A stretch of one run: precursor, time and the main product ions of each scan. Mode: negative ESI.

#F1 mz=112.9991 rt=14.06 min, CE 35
68.9954,1000

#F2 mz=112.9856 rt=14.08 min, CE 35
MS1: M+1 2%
68.9954,1000; 112.9851,33

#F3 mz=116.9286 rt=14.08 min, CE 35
59.0136,56; 73.0293,35; 99.9255,1000
116.9282,827

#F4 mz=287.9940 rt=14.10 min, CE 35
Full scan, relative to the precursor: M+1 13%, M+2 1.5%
59.0135,1000; 60.0169,111; 61.9881,47
144.9518,46; 204.9738,70; 228.9742,78

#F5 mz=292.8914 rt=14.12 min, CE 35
71.0135,43; 136.0889,47; 177.0915,44
192.1152,83; 193.1594,93; 205.1227,50
214.9133,364; 220.1461,397; 221.1539,774
232.9240,503; 236.1048,521; 249.1855,43
274.8800,1000; 292.8906,164

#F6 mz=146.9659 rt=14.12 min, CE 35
61.9880,1000; 76.9698,49

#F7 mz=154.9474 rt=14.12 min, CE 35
59.0135,1000; 154.9470,43

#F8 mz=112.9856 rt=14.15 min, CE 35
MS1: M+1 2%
68.9954,1000; 112.9852,32

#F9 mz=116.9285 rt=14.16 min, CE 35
59.0135,52; 73.0291,38; 99.9254,1000
116.9280,857

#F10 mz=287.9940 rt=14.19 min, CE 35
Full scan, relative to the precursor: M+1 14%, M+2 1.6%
59.0135,1000; 60.0169,102; 61.9881,56
144.9519,32; 204.9734,70; 228.9739,59

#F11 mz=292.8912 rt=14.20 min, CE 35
96.9597,43; 136.0888,53; 177.0917,46
192.1151,71; 193.1591,102; 205.1228,42
214.9133,346; 220.1461,418; 221.1539,794
232.9241,478; 236.1048,513; 249.1853,41
274.8800,1000; 292.8906,196

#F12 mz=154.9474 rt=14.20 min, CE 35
59.0135,1000; 154.9470,47

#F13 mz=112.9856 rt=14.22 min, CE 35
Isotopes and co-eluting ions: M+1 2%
68.9955,1000; 112.9853,34

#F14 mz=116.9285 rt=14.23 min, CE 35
59.0135,46; 73.0291,35; 99.9254,1000
116.9280,860

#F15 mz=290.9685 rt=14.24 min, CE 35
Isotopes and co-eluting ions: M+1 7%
59.0135,101; 61.9881,1000; 79.9571,84
142.9438,77; 214.9135,67; 232.9245,73

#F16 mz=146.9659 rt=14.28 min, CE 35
61.9880,1000; 76.9697,52

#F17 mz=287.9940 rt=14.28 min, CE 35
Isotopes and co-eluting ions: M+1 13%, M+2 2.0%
59.0135,1000; 60.0168,118; 61.9880,56
144.9520,42; 204.9734,88; 228.9737,76

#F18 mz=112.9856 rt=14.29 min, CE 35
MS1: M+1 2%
68.9954,1000; 112.9852,33

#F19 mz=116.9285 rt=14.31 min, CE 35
59.0135,47; 73.0291,31; 99.9254,1000
116.9281,808

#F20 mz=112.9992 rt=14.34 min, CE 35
68.9955,1000

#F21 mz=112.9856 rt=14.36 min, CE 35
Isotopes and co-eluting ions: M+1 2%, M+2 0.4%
68.9954,1000; 112.9852,30

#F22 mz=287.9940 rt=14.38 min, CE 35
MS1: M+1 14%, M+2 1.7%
59.0135,1000; 60.0169,125; 61.9881,40
144.9520,35; 204.9735,79; 228.9739,71

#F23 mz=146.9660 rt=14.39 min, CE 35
61.9880,1000; 76.9697,40; 144.9958,32

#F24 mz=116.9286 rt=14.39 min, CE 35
59.0135,43; 73.0292,37; 99.9254,1000
116.9280,840

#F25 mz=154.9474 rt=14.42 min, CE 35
59.0135,1000; 154.9471,44

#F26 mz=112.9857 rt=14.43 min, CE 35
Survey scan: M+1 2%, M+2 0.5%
68.9954,1000; 112.9852,34

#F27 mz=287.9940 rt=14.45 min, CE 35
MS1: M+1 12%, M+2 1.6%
59.0135,1000; 143.9516,67; 203.9726,139
227.9728,96

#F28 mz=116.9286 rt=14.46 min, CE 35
59.0135,49; 73.0292,33; 99.9254,1000
116.9281,908

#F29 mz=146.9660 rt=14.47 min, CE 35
61.9880,1000; 76.9697,41

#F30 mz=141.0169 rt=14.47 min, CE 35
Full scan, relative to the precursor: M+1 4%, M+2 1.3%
59.0135,1000

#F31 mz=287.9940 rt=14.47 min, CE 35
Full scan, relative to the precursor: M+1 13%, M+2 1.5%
59.0135,1000; 60.0168,108; 61.9880,38
144.9519,42; 204.9731,90; 228.9739,71

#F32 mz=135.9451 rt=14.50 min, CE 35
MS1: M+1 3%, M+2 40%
109.9417,1000; 135.9447,267

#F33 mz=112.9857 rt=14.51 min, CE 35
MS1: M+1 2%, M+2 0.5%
68.9954,1000

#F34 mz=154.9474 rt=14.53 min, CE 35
59.0135,1000; 154.9469,47

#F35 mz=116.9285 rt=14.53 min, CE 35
59.0135,49; 99.9254,1000; 116.9281,839

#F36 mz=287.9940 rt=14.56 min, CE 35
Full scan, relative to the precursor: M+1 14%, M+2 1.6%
59.0135,1000; 60.0168,125; 61.9880,51
144.9517,37; 203.9722,38; 204.9731,89
228.9736,68

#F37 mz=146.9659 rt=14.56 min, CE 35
61.9881,1000; 76.9698,39

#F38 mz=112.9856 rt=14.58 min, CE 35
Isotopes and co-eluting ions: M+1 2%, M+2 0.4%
68.9954,1000; 112.9852,31

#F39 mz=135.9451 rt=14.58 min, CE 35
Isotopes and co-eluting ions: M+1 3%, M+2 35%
109.9417,1000; 135.9446,270

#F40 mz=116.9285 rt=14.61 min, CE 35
59.0136,45; 73.0292,34; 99.9255,1000
116.9282,821

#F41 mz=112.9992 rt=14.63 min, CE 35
68.9955,1000

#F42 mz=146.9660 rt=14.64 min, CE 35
61.9880,1000; 76.9697,39

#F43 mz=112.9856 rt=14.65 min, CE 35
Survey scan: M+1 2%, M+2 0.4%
68.9955,1000; 112.9853,31

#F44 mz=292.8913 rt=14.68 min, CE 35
71.0135,40; 96.9596,49; 136.0888,54
177.0916,41; 192.1151,99; 193.1592,121
205.1224,36; 214.9132,356; 220.1460,422
221.1538,907; 232.9240,475; 236.1047,536
274.8799,1000; 292.8904,142

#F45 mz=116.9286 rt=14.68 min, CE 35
59.0135,40; 73.0292,31; 99.9254,1000
116.9281,844

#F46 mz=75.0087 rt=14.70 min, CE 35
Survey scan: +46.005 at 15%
68.3016,58; 75.0085,1000

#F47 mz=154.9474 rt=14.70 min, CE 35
59.0135,1000; 154.9469,51

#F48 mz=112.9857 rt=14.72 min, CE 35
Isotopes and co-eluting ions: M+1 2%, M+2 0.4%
68.9954,1000; 112.9852,31

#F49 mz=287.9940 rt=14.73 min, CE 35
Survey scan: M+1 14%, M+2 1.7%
59.0135,1000; 60.0168,113; 61.9880,44
203.9725,31; 204.9729,80; 228.9735,68

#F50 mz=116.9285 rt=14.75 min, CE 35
59.0135,41; 99.9254,1000; 116.9282,866

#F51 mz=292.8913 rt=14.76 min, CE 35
71.0135,43; 96.9597,41; 136.0889,53
177.0918,41; 192.1151,94; 193.1593,110
214.9134,398; 220.1462,427; 221.1540,801
232.9241,537; 236.1049,563; 249.1854,44
274.8801,1000; 292.8907,156

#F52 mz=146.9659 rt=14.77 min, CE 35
61.9880,1000; 76.9697,35

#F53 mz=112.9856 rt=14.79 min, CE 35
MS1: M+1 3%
68.9954,1000

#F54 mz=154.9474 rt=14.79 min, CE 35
59.0135,1000; 154.9469,48

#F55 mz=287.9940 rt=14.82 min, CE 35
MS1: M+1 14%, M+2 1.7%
59.0135,1000; 60.0169,125; 61.9881,54
144.9520,42; 204.9736,82; 228.9741,79

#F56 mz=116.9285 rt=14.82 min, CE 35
59.0136,44; 99.9255,1000; 116.9282,851

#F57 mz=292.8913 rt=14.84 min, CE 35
71.0134,42; 96.9597,47; 136.0888,52
192.1150,81; 193.1593,106; 205.1225,45
214.9133,382; 220.1460,434; 221.1538,847
232.9241,505; 236.1047,499; 249.1854,41
274.8800,1000; 292.8906,157

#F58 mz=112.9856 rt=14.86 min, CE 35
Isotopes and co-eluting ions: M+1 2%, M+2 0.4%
68.9954,1000

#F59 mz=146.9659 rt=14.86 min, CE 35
61.9881,1000; 76.9698,44

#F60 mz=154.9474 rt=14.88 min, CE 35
59.0135,1000; 154.9470,45

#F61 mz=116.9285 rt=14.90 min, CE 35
59.0135,46; 99.9254,1000; 116.9281,831

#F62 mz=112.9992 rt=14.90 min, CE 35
68.9954,1000

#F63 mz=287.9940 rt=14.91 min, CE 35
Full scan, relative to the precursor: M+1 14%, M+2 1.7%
59.0136,1000; 60.0169,124; 144.9522,34
204.9736,86; 228.9741,68

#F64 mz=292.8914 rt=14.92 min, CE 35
61.9880,33; 96.9596,42; 136.0888,50
192.1152,101; 193.1592,99; 205.1228,51
214.9133,400; 220.1461,418; 221.1539,830
232.9241,535; 236.1048,531; 249.1852,41
274.8800,1000; 292.8906,154

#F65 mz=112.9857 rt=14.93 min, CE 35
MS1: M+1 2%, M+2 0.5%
68.9955,1000; 112.9853,30

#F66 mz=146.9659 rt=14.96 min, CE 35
61.9880,1000; 76.9697,40

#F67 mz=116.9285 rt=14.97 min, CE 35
59.0135,44; 99.9255,1000; 116.9282,849

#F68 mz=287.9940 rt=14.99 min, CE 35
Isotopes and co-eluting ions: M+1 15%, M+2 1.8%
59.0135,1000; 60.0169,130; 61.9880,33
144.9520,31; 204.9734,85; 228.9735,64

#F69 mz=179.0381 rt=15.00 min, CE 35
61.0888,968; 77.1099,903; 114.0664,928
128.0315,835; 131.1576,857; 144.0014,955
148.8844,990; 173.1544,1000

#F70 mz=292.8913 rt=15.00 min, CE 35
59.9318,906; 132.0536,837; 139.1303,875
247.9473,1000

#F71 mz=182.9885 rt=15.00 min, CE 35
51.0536,952; 62.9321,950; 64.9999,985
136.8192,969; 177.0039,1000

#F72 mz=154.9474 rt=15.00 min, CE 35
50.7329,603; 51.9374,596; 53.8009,645
58.5496,688; 68.4545,621; 120.7712,649
130.4894,627; 143.4519,627; 152.5087,1000

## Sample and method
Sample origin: Homo sapiens
MS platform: Thermo Orbitrap Fusion Lumos Tribrid
Study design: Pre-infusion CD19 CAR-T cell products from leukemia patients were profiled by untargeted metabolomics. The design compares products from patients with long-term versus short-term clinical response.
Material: pre-infusion CD19 CAR-T cells
Method: HILIC negative mode
Clinical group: leukemia
Sample: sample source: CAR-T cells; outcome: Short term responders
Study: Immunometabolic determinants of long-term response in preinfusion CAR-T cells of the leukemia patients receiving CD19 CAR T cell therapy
